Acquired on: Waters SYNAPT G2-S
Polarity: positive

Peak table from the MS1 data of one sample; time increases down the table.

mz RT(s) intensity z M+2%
802.3326 990 2.1e3 - -
615.1814 990 2.1e3 - -
721.1458 990 1.9e3 - -
482.1859 990 1.5e3 - -
320.1564 990 1.2e3 - -
769.3094 990 1.2e3 - -
709.2088 990 1.2e3 - -
327.9646 990 9.3e2 - -
569.2336 990 9.1e2 - -
308.0241 990 9.0e2 - -
787.2578 990 7.4e2 - -
632.1389 990 7.3e2 - -
767.3011 994 4.7e3 - -
783.1876 994 3.0e3 - -
417.0328 994 1.9e3 - -
743.2363 994 1.7e3 - -
294.2051 994 1.6e3 - -
609.1559 994 1.3e3 - -
763.2013 994 1.3e3 - -
622.2487 994 1.1e3 - -
679.1142 994 9.8e2 - -
595.2088 994 9.6e2 - -
507.1621 994 9.2e2 - -
102.0915 994 6.3e2 - -
533.1047 999 3.9e3 - -
755.3009 999 2.2e3 1 -
208.0680 999 1.9e3 - -
526.2114 999 1.6e3 - -
804.2202 999 1.5e3 - -
327.1995 999 1.4e3 - -
782.1481 999 1.2e3 - -
107.0855 999 1.1e3 - -
380.2928 999 8.1e2 - -
283.2622 999 6.5e2 - -
195.1371 999 6.3e2 - -
665.1826 1003 5.8e3 - -
163.0388 1003 3.8e3 - -
534.1922 1003 2.3e3 1 -
722.2709 1003 1.3e3 - -
632.1154 1003 1.2e3 - -
818.2104 1003 1.1e3 - -
430.2047 1003 1.0e3 - -
690.1927 1003 8.7e2 - -
704.1446 1003 8.3e2 - -
591.2552 1003 7.5e2 - -
499.1500 1003 6.8e2 - -
663.4495 1007 5.9e3 1 -
837.2325 1007 3.0e3 - -
551.6293 1007 2.2e3 - -
400.1085 1007 1.9e3 - -
615.2184 1007 1.3e3 - -
352.3190 1007 1.1e3 - -
773.1988 1007 1.1e3 - -
474.2313 1007 8.7e2 - -
693.1772 1007 8.4e2 - -
805.2138 1007 8.2e2 - -
735.1672 1007 7.8e2 - -
354.3351 1007 6.8e2 - -
720.2604 1011 6.4e3 - -
467.1676 1011 4.2e3 1 -
555.2187 1011 2.6e3 - -
489.0526 1011 2.1e3 1 44
576.2645 1011 1.7e3 - -
138.0914 1011 1.4e3 - -
358.0661 1011 1.4e3 - -
594.2768 1011 1.4e3 - -
683.1990 1011 1.4e3 - -
609.1600 1011 1.3e3 - -
849.2369 1011 1.3e3 - -
840.1654 1011 1.3e3 - -
770.2538 1011 1.3e3 - -
125.0710 1011 1.2e3 - -
710.2087 1011 1.2e3 - -
718.2597 1011 9.4e2 - -
714.2254 1011 9.2e2 - -
727.2348 1011 8.7e2 - -
496.1642 1011 7.6e2 - -
181.1580 1011 7.6e2 - -
614.1776 1015 5.5e3 - -
281.1005 1015 3.2e3 - -
689.1956 1015 2.8e3 - -
633.0977 1015 2.3e3 - -
578.2214 1015 2.2e3 1 -
786.5962 1015 1.7e3 - -
803.2222 1015 1.6e3 - -
784.1918 1015 1.5e3 - -
643.2057 1015 1.2e3 - -
150.1124 1015 1.1e3 - -
135.0444 1015 1.0e3 - -
251.0908 1015 8.2e2 - -
291.9930 1015 6.0e2 - -
768.3052 1020 2.5e3 - -
803.3389 1020 1.6e3 - -
804.2120 1020 1.5e3 - -
785.2053 1020 1.4e3 - -
825.2665 1020 1.2e3 - -
327.2029 1020 1.0e3 - -
486.5001 1020 9.4e2 - -
401.9823 1020 9.0e2 - -
455.3097 1020 8.9e2 - -
758.5644 1020 8.5e2 - -
522.5944 1020 8.2e2 - -
221.0834 1023 4.9e3 1 -
723.2750 1023 3.2e3 - -
302.1455 1023 2.7e3 - -
666.1853 1023 2.1e3 - -
706.1264 1023 1.9e3 - -
400.9826 1023 1.8e3 - -
333.1687 1023 1.8e3 - -
539.1492 1023 1.7e3 - -
765.2812 1023 1.2e3 - -
836.1823 1023 9.1e2 - -
105.0337 1023 8.9e2 - -
769.2479 1023 8.8e2 - -
815.2057 1028 2.7e3 - -
308.1843 1028 2.6e3 - -
505.1025 1028 2.5e3 1 -
743.2927 1028 2.4e3 - -
593.1515 1028 1.2e3 - -
495.1885 1028 1.2e3 - -
787.5988 1028 1.1e3 - -
347.3045 1028 1.1e3 - -
210.1844 1028 1.1e3 - -
162.0547 1028 1.1e3 - -
810.1495 1028 1.0e3 - -
166.1587 1028 1.0e3 - -
338.3405 1028 9.5e2 - -
525.1724 1028 9.3e2 - -
747.1644 1028 9.0e2 - -
252.1952 1028 8.8e2 - -
692.2393 1028 8.1e2 - -
311.2034 1028 7.9e2 - -
503.1047 1032 6.4e3 - -
743.2264 1032 3.3e3 - -
615.1792 1032 2.5e3 - -
520.1365 1032 2.0e3 - -
738.2712 1032 1.8e3 1 -
701.2224 1032 1.6e3 1 -
838.2274 1032 1.5e3 - -
782.1394 1032 1.4e3 - -
718.2522 1032 1.3e3 - -
195.1566 1032 1.3e3 - -
534.1081 1032 1.3e3 - -
706.2439 1032 1.2e3 - -
411.2848 1032 1.1e3 - -
623.1633 1037 6.7e3 - -
639.1851 1037 3.9e3 - -
519.1357 1037 3.6e3 - -
823.2584 1037 3.2e3 - -
848.2357 1037 3.0e3 - -
744.2195 1037 1.6e3 - -
849.3804 1037 1.0e3 - -
804.2294 1037 9.4e2 - -
133.0860 1040 1.8e3 - -
748.2629 1040 1.3e3 - -
824.2841 1040 1.3e3 - -
812.2754 1040 1.1e3 - -
567.1652 1040 1.0e3 - -
727.2264 1040 9.0e2 - -
224.1277 1040 8.0e2 - -
325.3268 1040 6.7e2 - -
151.0866 1040 5.7e2 - -
539.1588 1044 3.2e3 - -
509.1779 1044 2.1e3 - -
723.2643 1044 1.5e3 - -
416.3709 1044 1.0e3 - -
350.3037 1044 8.5e2 - -
735.2549 1044 7.9e2 - -
504.1053 1049 3.4e3 - -
717.2492 1049 2.6e3 - -
307.2014 1049 9.3e2 - -
226.1438 1049 8.4e2 - -
668.6160 1049 7.4e2 - -
309.1876 1049 7.1e2 - -
701.1716 1049 7.0e2 - -
170.1370 1049 6.9e2 - -
686.2362 1053 1.7e3 1 -
842.2923 1053 1.4e3 - -
786.5863 1053 1.2e3 - -
490.0543 1053 1.0e3 - -
757.1956 1053 9.0e2 - -
837.1930 1053 8.5e2 - -
280.1899 1053 8.4e2 - -
236.1640 1053 8.2e2 - -
308.0241 1053 7.8e2 - -
357.0663 1058 5.2e3 - -
743.2154 1058 2.9e3 - -
801.2045 1058 1.4e3 - -
324.9850 1058 9.3e2 - -
510.1800 1058 6.9e2 - -
125.0599 1058 6.6e2 - -
416.0350 1061 2.8e3 - -
787.3197 1061 1.5e3 - -
540.1573 1061 1.5e3 - -
710.2039 1061 1.2e3 - -
774.2058 1061 1.2e3 - -
764.2897 1061 1.1e3 - -
788.6062 1061 8.2e2 - -
721.2599 1066 3.4e3 1 -
818.2239 1066 3.0e3 - -
848.2257 1066 1.7e3 - -
644.1453 1066 1.2e3 - -
177.1117 1066 1.1e3 - -
237.1597 1066 1.0e3 - -
368.4230 1066 9.8e2 - -
616.1799 1066 9.4e2 - -
212.1640 1066 8.6e2 - -
690.2027 1066 8.3e2 - -
739.2661 1066 6.3e2 - -
802.3384 1070 1.9e3 - -
659.0694 1070 7.9e2 - -
690.2534 1070 7.3e2 - -
793.1563 1073 1.6e3 - -
849.2455 1073 1.3e3 - -
709.2061 1073 1.0e3 - -
577.2378 1073 9.3e2 - -
732.1959 1073 9.2e2 - -
701.2172 1078 1.4e3 - -
635.1722 1078 1.3e3 - -
549.1550 1078 1.3e3 - -
237.1956 1078 1.2e3 - -
711.1914 1078 1.2e3 - -
675.2300 1078 1.0e3 - -
744.1985 1078 1.0e3 - -
838.2384 1078 9.9e2 - -
583.1768 1078 9.1e2 - -
717.2500 1082 2.6e3 - -
327.1997 1082 1.7e3 - -
227.1824 1082 1.7e3 - -
837.2205 1082 1.7e3 - -
521.1349 1082 1.6e3 - -
840.3802 1082 1.5e3 - -
297.2161 1082 1.3e3 - -
622.2420 1082 9.4e2 - -
265.0190 1082 9.3e2 - -
743.2286 1087 3.9e3 - -
242.2835 1087 1.2e3 - -
700.1829 1091 1.2e3 - -
809.3065 1091 1.0e3 - -
380.2935 1091 8.8e2 - -
325.3276 1091 8.6e2 - -
496.1638 1091 6.6e2 - -
764.2697 1095 2.0e3 - -
738.2705 1095 1.4e3 - -
849.2355 1095 1.3e3 - -
515.5354 1095 1.2e3 - -
691.2301 1095 1.2e3 - -
615.1680 1095 1.1e3 - -
490.1691 1095 1.1e3 - -
783.2980 1095 1.0e3 - -
499.1505 1095 9.8e2 - -
212.2004 1095 9.2e2 - -
327.9651 1095 9.0e2 - -
388.3400 1095 9.0e2 - -
594.2786 1095 8.1e2 - -
568.1644 1095 7.9e2 - -
848.2506 1099 1.3e3 - -
803.3283 1099 1.2e3 - -
703.1298 1099 9.3e2 - -
617.1272 1099 8.7e2 - -
401.9824 1099 7.7e2 - -
842.1587 1099 6.2e2 - -
600.1152 1103 2.0e3 - -
730.2043 1103 1.7e3 - -
841.3915 1103 1.5e3 - -
722.2725 1103 1.1e3 - -
468.0747 1103 1.0e3 - -
523.4710 1103 8.6e2 - -
267.9979 1103 8.5e2 - -
800.3306 1103 8.3e2 - -
649.2363 1103 7.9e2 - -
551.1933 1103 6.9e2 - -
506.1045 1103 6.8e2 - -
726.1517 1103 6.3e2 - -
803.2264 1108 2.2e3 - -
782.2457 1108 1.8e3 - -
825.2985 1108 1.8e3 - -
214.2523 1108 1.8e3 - -
210.1566 1108 1.5e3 - -
840.1669 1108 1.5e3 - -
451.1339 1108 1.1e3 - -
731.1805 1108 1.1e3 - -
594.2718 1108 9.8e2 - -
283.1741 1108 9.5e2 - -
402.3549 1108 7.6e2 - -
635.1776 1108 7.1e2 - -
773.2150 1111 2.9e3 - -
631.1445 1111 1.7e3 - -
644.1396 1111 1.3e3 - -
297.2968 1111 1.2e3 - -
825.3081 1111 1.2e3 - -
824.1841 1111 1.1e3 - -
837.2052 1111 9.6e2 - -
825.2486 1111 8.1e2 - -
662.2176 1116 2.0e3 - -
837.2450 1116 1.9e3 - -
683.2025 1116 1.5e3 - -
725.1486 1116 1.4e3 - -
371.2254 1116 1.3e3 - -
843.2823 1116 1.1e3 - -
817.2407 1116 9.5e2 - -
709.2630 1116 9.0e2 - -
124.0866 1116 8.7e2 - -
622.2444 1116 7.4e2 - -
721.1489 1120 2.8e3 1 -
764.2740 1120 2.6e3 - -
703.1401 1120 1.9e3 1 -
757.1818 1120 1.3e3 - -
815.1936 1120 1.2e3 - -
808.2977 1120 1.0e3 - -
534.1844 1120 9.6e2 - -
640.1882 1120 7.8e2 - -
204.1522 1120 6.3e2 - -
679.1247 1125 2.4e3 - -
818.2369 1125 1.6e3 1 -
687.1594 1125 1.4e3 - -
744.2350 1125 1.4e3 - -
774.1956 1125 1.4e3 - -
583.1744 1125 1.1e3 - -
722.2562 1125 9.0e2 - -
769.2816 1125 7.9e2 - -
661.1476 1129 4.9e3 1 -
717.2561 1129 1.8e3 - -
775.2067 1129 1.3e3 - -
743.2841 1129 1.3e3 - -
739.1565 1129 1.0e3 - -
745.2202 1129 8.9e2 - -
845.2198 1129 8.6e2 - -
783.1424 1132 1.6e3 - -
714.2204 1132 9.0e2 - -
521.1351 1132 8.0e2 - -
790.2103 1132 7.0e2 - -
589.1058 1132 6.5e2 - -
721.2642 1137 2.2e3 - -
711.1793 1137 2.0e3 - -
772.1880 1137 1.3e3 - -
735.1651 1137 8.4e2 - -
793.1604 1141 2.6e3 - -
842.2786 1141 2.4e3 - -
804.2133 1141 1.4e3 - -
744.1946 1141 1.4e3 - -
430.3865 1141 8.4e2 - -
849.2492 1141 7.0e2 - -
730.1936 1146 3.0e3 1 29
835.1783 1146 2.7e3 - -
823.1793 1146 1.8e3 - -
715.1745 1146 1.6e3 - -
769.2401 1146 1.3e3 - -
811.2595 1146 1.1e3 - -
237.2323 1146 6.6e2 - -
224.1268 1146 6.1e2 - -
495.1912 1146 6.0e2 - -
713.2059 1149 1.4e3 - -
558.0919 1149 1.4e3 - -
808.3072 1149 9.3e2 - -
723.5083 1149 8.5e2 - -
512.1011 1149 8.1e2 - -
285.2022 1149 7.0e2 - -
537.4839 1149 5.9e2 - -
824.2708 1154 3.0e3 1 -
785.2155 1154 2.7e3 - -
744.2224 1154 1.5e3 - -
837.1993 1154 1.5e3 - -
683.1941 1154 1.4e3 - -
755.3038 1154 1.2e3 - -
705.1729 1154 1.2e3 - -
757.1921 1154 1.1e3 - -
624.1652 1154 1.1e3 - -
793.2593 1154 1.0e3 - -
658.0742 1154 9.5e2 - -
593.1535 1154 9.3e2 - -
755.1690 1154 8.4e2 - -
167.1542 1154 8.3e2 - -
692.1419 1154 8.0e2 - -
743.1898 1158 3.5e3 - -
181.1696 1158 2.9e3 - -
840.3934 1158 1.5e3 - -
744.2409 1158 1.2e3 - -
838.2385 1158 6.8e2 - -
787.2563 1158 6.5e2 - -
841.2768 1162 4.2e3 1 -
744.2045 1162 1.4e3 - -
773.1799 1162 8.6e2 - -
533.3410 1162 7.4e2 - -
781.2454 1167 5.6e3 - -
811.1345 1167 2.1e3 - -
783.1507 1167 1.8e3 - -
841.1581 1167 1.8e3 - -
807.2947 1167 1.4e3 - -
701.2142 1167 1.2e3 - -
805.2442 1167 1.1e3 - -
393.2077 1167 9.8e2 - -
701.1732 1167 9.3e2 - -
765.2725 1167 8.8e2 - -
643.1789 1167 8.2e2 - -
765.1760 1167 7.7e2 - -
387.0946 1167 6.4e2 - -
583.2981 1167 6.3e2 - -
743.2229 1170 4.5e3 - -
751.2305 1170 2.0e3 - -
